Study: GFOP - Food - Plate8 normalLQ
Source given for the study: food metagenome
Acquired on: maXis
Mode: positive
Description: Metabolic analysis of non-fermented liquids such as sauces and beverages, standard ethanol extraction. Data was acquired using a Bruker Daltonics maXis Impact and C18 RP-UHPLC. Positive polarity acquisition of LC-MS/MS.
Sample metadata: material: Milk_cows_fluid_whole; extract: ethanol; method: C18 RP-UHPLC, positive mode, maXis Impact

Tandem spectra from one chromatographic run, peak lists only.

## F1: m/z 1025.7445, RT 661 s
mz = np.array([89.061,95.085,123.119,133.087,135.117,165.163,177.113,179.183,239.148,245.227,263.237,283.175,305.250,307.264,308.267,309.275,351.285,395.319,789.446,1023.691,1025.745])
RelativeIntensity = np.array([3.2,2.8,2.2,12.9,2.4,2.4,4.6,2.5,2.7,6.5,14.9,2.7,2.3,100.0,21.6,8.7,3.9,2.3,3.2,2.7,23.0])

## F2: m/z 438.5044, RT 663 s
mz = np.array([437.226,438.503])
RelativeIntensity = np.array([3.9,100.0])

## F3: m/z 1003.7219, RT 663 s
mz = np.array([89.061,133.086,149.132,163.149,177.112,239.148,245.226,246.231,263.237,289.255,307.263,308.266,309.276,351.290,745.426,746.428,861.604,999.693,1000.027,1000.365,1000.689,1003.730])
RelativeIntensity = np.array([3.1,8.0,2.3,2.1,8.5,4.2,8.0,2.3,13.9,2.2,100.0,22.0,7.5,3.1,3.6,2.9,2.3,7.5,7.8,4.3,3.7,24.8])

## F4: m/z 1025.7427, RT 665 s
mz = np.array([89.060,95.088,133.088,147.118,165.164,177.112,195.122,239.149,245.225,246.230,263.238,283.262,289.253,307.263,308.268,309.275,310.280,351.296,789.451,1023.695,1025.745])
RelativeIntensity = np.array([2.6,2.1,9.4,2.1,2.8,4.9,3.1,3.6,7.3,2.1,10.7,2.8,2.2,100.0,23.6,8.8,2.4,2.1,2.7,2.6,18.3])

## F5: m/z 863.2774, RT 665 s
mz = np.array([81.072,89.060,109.102,133.087,135.116,165.091,177.114,239.148,245.227,263.238,283.178,307.263,308.269,309.278,430.381,431.353,541.368,585.398,777.588,821.607,822.614,863.278])
RelativeIntensity = np.array([3.5,4.7,3.8,8.3,5.3,12.3,5.8,4.1,7.8,13.7,4.6,100.0,21.9,6.0,3.3,3.2,5.2,3.8,4.6,8.4,5.4,50.9])

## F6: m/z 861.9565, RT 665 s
mz = np.array([95.085,133.087,161.132,165.093,167.072,177.112,239.150,245.227,246.227,263.237,283.178,307.263,308.266,309.276,429.376,430.377,431.357,541.374,763.854,777.595,821.615,822.614])
RelativeIntensity = np.array([3.4,12.5,4.1,23.3,3.3,5.9,4.9,6.1,3.5,14.2,4.9,100.0,19.1,5.9,4.6,8.8,6.3,3.8,3.5,4.0,7.7,6.3])

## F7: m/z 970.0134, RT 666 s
mz = np.array([89.061,109.103,133.087,177.114,195.123,239.149,245.226,263.235,264.240,283.177,306.206,307.263,308.267,309.274,966.011,966.343,966.677,967.009,967.339,967.708,968.204,970.007])
RelativeIntensity = np.array([6.5,3.8,12.9,4.9,4.0,5.4,6.9,13.7,4.1,3.2,3.8,100.0,21.3,7.5,9.4,9.6,7.4,4.7,5.1,7.1,11.3,19.4])

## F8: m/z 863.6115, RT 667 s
mz = np.array([89.059,95.087,109.099,133.086,135.117,165.090,195.124,239.149,245.228,263.237,283.178,307.263,308.267,309.270,541.368,585.400,763.533,763.867,777.584,821.614,822.616,863.614])
RelativeIntensity = np.array([5.1,4.8,3.9,11.9,3.9,10.2,6.4,4.0,7.6,10.5,6.3,100.0,23.8,5.4,3.8,6.9,5.4,5.3,4.9,10.3,4.0,39.4])

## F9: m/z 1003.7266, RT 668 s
mz = np.array([89.059,95.087,109.102,133.087,177.111,239.148,245.226,263.236,264.240,289.254,307.264,308.267,309.275,351.290,745.413,789.436,999.691,1000.023,1000.368,1000.688,1001.037,1003.733])
RelativeIntensity = np.array([2.9,2.7,3.0,7.5,4.8,3.1,9.8,13.7,4.8,2.8,100.0,24.1,5.9,2.8,5.3,3.3,7.3,9.9,8.6,4.4,2.6,27.8])

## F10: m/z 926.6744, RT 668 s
mz = np.array([89.060,133.086,137.132,161.133,177.112,195.122,239.147,245.224,263.237,264.241,307.263,308.267,309.272,327.201,351.297,541.371,922.646,922.987,923.314,924.183,924.686,926.674])
RelativeIntensity = np.array([6.6,11.4,3.3,4.9,5.7,6.2,6.1,10.3,14.9,3.9,100.0,27.0,5.5,3.3,3.2,3.2,13.9,8.9,4.5,4.5,3.3,24.1])

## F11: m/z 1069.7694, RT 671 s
mz = np.array([89.062,95.086,133.087,149.131,177.112,195.124,239.149,245.225,246.233,263.237,264.239,283.175,283.264,289.253,307.264,308.267,309.277,310.283,311.301,351.290,877.499,1069.769])
RelativeIntensity = np.array([4.1,2.1,11.1,2.1,4.8,4.3,5.1,8.9,2.1,13.3,3.7,3.7,2.2,3.0,100.0,24.8,10.7,2.4,2.3,2.1,3.3,25.3])

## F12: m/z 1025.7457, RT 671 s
mz = np.array([89.059,95.088,133.087,161.134,163.149,175.151,177.109,239.151,245.227,263.236,264.238,289.254,307.263,308.266,309.276,310.279,349.182,351.287,833.462,1025.746])
RelativeIntensity = np.array([3.9,2.5,12.5,2.4,2.8,2.1,3.9,2.3,5.9,13.5,2.7,2.2,100.0,26.5,6.3,2.1,2.1,2.2,2.9,32.2])

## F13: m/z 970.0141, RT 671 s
mz = np.array([89.061,109.100,123.116,133.085,165.090,177.115,195.122,239.149,245.224,263.234,306.215,307.263,308.268,309.274,966.008,966.338,966.675,967.013,967.326,967.696,968.198,970.011])
RelativeIntensity = np.array([3.5,4.0,3.9,12.2,3.2,5.3,4.0,8.2,7.4,12.4,3.4,100.0,23.0,8.0,15.8,12.1,14.2,6.9,4.0,8.8,9.1,28.3])

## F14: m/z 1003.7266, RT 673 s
mz = np.array([89.061,109.102,133.088,137.137,163.148,177.113,245.227,263.235,264.245,307.200,307.264,308.269,309.272,311.290,745.415,999.687,1000.029,1000.367,1000.697,1001.039,1001.695,1003.733])
RelativeIntensity = np.array([3.4,2.4,6.6,2.5,2.3,4.1,10.0,11.5,2.2,2.3,100.0,20.6,6.1,2.5,5.2,9.3,9.8,7.1,4.1,3.0,2.7,26.9])

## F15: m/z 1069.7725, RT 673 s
mz = np.array([89.061,95.086,109.101,133.086,144.077,147.117,151.150,177.113,195.123,239.150,245.228,263.238,264.240,283.175,283.265,289.252,307.264,308.267,309.276,311.297,877.493,1069.770])
RelativeIntensity = np.array([6.7,2.5,3.8,8.6,2.2,2.8,2.1,6.7,2.5,2.6,6.1,11.8,3.1,2.5,2.8,2.8,100.0,16.3,12.2,2.3,3.7,24.0])

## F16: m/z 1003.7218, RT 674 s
mz = np.array([89.061,133.087,149.131,177.111,188.101,195.125,239.147,245.226,246.228,263.237,264.239,307.263,308.267,309.273,335.299,745.420,789.444,999.688,1000.025,1000.361,1000.697,1003.726])
RelativeIntensity = np.array([3.9,6.7,2.9,3.9,2.7,3.3,2.9,8.5,3.5,13.7,4.3,100.0,22.7,7.1,2.7,4.3,2.8,7.3,14.9,6.0,3.3,32.0])

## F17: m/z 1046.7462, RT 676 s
mz = np.array([95.087,109.101,133.085,177.112,239.148,245.227,263.238,283.263,307.264,308.267,309.279,311.294,333.282,833.475,1043.051,1043.387,1043.721,1044.055,1044.383,1044.714,1045.051,1046.758])
RelativeIntensity = np.array([3.1,3.1,11.8,8.4,3.9,6.8,13.4,5.0,100.0,21.9,10.4,4.1,3.6,3.0,9.9,14.1,17.2,19.7,9.7,4.6,3.7,22.7])

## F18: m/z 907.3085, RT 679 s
mz = np.array([81.072,89.060,109.102,123.118,133.086,147.117,177.110,195.120,239.147,245.226,263.236,283.176,284.198,306.210,307.264,308.268,309.282,877.493,904.662,905.163,905.657,907.306])
RelativeIntensity = np.array([4.2,4.0,4.5,3.4,11.1,3.6,3.2,4.0,3.6,8.8,10.4,5.9,3.6,3.6,100.0,17.1,5.2,3.8,5.4,10.5,9.7,34.1])

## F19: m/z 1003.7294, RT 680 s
mz = np.array([133.086,175.152,177.110,195.124,245.225,246.230,263.236,264.241,283.172,305.249,307.264,308.266,309.275,351.291,745.416,862.099,999.697,1000.020,1000.359,1000.692,1001.705,1003.732])
RelativeIntensity = np.array([8.7,2.1,3.7,2.3,5.9,2.2,11.7,2.3,2.5,2.1,100.0,27.2,9.8,2.8,3.5,2.4,9.1,10.5,5.3,6.9,2.6,31.7])

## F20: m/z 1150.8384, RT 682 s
mz = np.array([95.086,133.086,177.110,195.122,207.171,245.226,263.238,264.239,283.176,305.248,307.262,308.267,309.272,351.292,369.303,1007.651,1008.654,1147.806,1148.312,1148.820,1149.308,1150.838])
RelativeIntensity = np.array([2.2,8.6,2.4,2.4,2.2,10.3,13.4,4.2,3.9,2.5,100.0,23.1,5.2,2.6,2.2,5.7,3.2,4.6,4.5,5.0,5.2,37.9])

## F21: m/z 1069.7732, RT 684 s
mz = np.array([89.060,109.103,133.087,151.096,177.112,179.181,195.121,239.151,245.226,263.238,264.240,283.179,283.266,289.254,307.263,308.267,309.276,310.283,311.288,877.504,1068.060,1069.772])
RelativeIntensity = np.array([2.9,2.1,15.0,4.0,6.5,2.2,2.4,3.8,6.2,14.5,2.2,4.4,3.0,2.9,100.0,23.3,10.7,3.3,2.3,2.5,2.1,37.1])

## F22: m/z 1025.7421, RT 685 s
mz = np.array([89.061,95.088,109.100,133.086,147.116,165.128,177.112,179.147,195.122,245.223,263.237,264.236,281.253,283.174,289.253,307.263,308.266,309.275,1022.049,1023.030,1024.014,1025.744])
RelativeIntensity = np.array([3.4,2.6,3.3,7.6,2.2,2.4,7.2,2.6,2.6,4.4,10.8,2.4,2.0,3.5,3.3,100.0,20.9,7.9,2.3,2.2,3.0,25.1])

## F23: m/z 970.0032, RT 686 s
mz = np.array([89.060,133.086,149.134,163.150,177.112,195.121,239.148,245.229,263.237,283.266,306.210,307.263,308.267,309.272,965.988,966.333,966.679,967.009,967.346,967.697,968.203,970.002])
RelativeIntensity = np.array([4.1,12.2,5.3,3.6,5.7,2.5,5.0,5.7,12.0,2.8,2.9,100.0,20.9,7.6,8.4,18.5,16.0,5.4,4.0,13.1,14.6,24.6])

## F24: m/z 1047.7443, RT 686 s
mz = np.array([133.087,151.149,177.111,195.122,239.150,245.226,263.238,264.241,283.174,283.259,284.193,307.264,308.267,309.274,833.471,1043.718,1044.051,1044.385,1044.730,1045.049,1045.385,1047.754])
RelativeIntensity = np.array([10.0,2.6,6.8,4.0,3.6,6.4,15.2,4.3,3.6,3.2,2.5,100.0,25.6,10.1,4.1,9.7,18.0,10.7,6.7,4.3,3.1,27.5])

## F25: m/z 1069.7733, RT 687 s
mz = np.array([89.060,95.087,109.102,133.085,165.163,177.111,195.123,221.139,239.150,245.224,263.237,307.263,308.265,309.277,310.282,327.204,351.290,369.303,877.498,1067.309,1067.732,1069.768])
RelativeIntensity = np.array([4.2,3.4,2.9,13.2,2.9,5.9,3.9,2.4,4.7,6.2,11.9,100.0,20.6,11.1,2.5,2.5,3.7,3.1,3.6,2.9,4.1,36.0])

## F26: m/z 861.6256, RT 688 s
mz = np.array([95.086,133.085,165.092,166.092,239.146,245.227,246.228,263.236,264.242,307.263,308.267,309.272,429.373,430.390,431.353,441.372,541.369,585.393,763.530,821.613,840.549,858.833])
RelativeIntensity = np.array([4.0,9.9,20.0,4.3,6.9,7.8,4.3,9.8,4.4,100.0,18.1,4.3,14.4,5.3,4.2,7.1,4.4,5.4,5.6,6.9,5.3,5.1])

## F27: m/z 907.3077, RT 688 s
mz = np.array([89.061,109.102,133.085,137.133,165.089,177.113,195.114,239.148,245.227,263.236,264.242,283.248,307.264,308.268,309.278,743.495,744.450,744.960,904.660,905.160,905.665,907.307])
RelativeIntensity = np.array([5.1,4.6,13.9,4.4,5.0,6.4,4.0,5.9,13.9,14.4,4.4,3.9,100.0,23.0,8.0,4.0,4.0,4.6,14.7,11.2,11.3,63.3])

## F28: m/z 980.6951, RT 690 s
mz = np.array([89.061,123.116,133.088,144.073,177.113,179.182,239.146,245.227,261.223,263.236,306.215,307.263,308.267,309.277,351.291,701.391,745.422,963.622,976.689,977.013,977.344,980.704])
RelativeIntensity = np.array([3.4,4.1,10.9,3.0,5.0,4.4,5.4,7.6,3.2,16.3,3.2,100.0,27.5,8.5,3.1,6.2,6.1,3.6,10.5,4.4,3.3,38.0])

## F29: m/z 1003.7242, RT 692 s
mz = np.array([89.062,133.086,177.112,195.126,245.227,263.236,264.241,283.178,307.263,308.267,309.275,311.294,351.290,745.427,999.357,999.693,1000.021,1000.363,1000.699,1001.358,1002.212,1003.735])
RelativeIntensity = np.array([3.6,7.4,2.9,2.8,8.7,14.9,3.4,4.5,100.0,18.0,6.1,3.0,2.4,4.6,2.8,9.8,8.3,12.4,7.6,3.8,3.5,33.3])

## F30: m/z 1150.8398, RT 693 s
mz = np.array([109.099,133.087,137.132,175.147,177.113,195.125,245.225,263.237,283.263,307.264,308.267,309.275,351.290,1007.642,1146.787,1147.120,1147.807,1148.141,1148.326,1148.810,1149.320,1150.838])
RelativeIntensity = np.array([3.2,7.6,3.1,3.9,2.9,2.4,6.7,24.2,2.7,100.0,27.0,6.1,2.7,7.2,4.2,6.0,5.5,2.8,4.2,7.9,5.3,46.4])
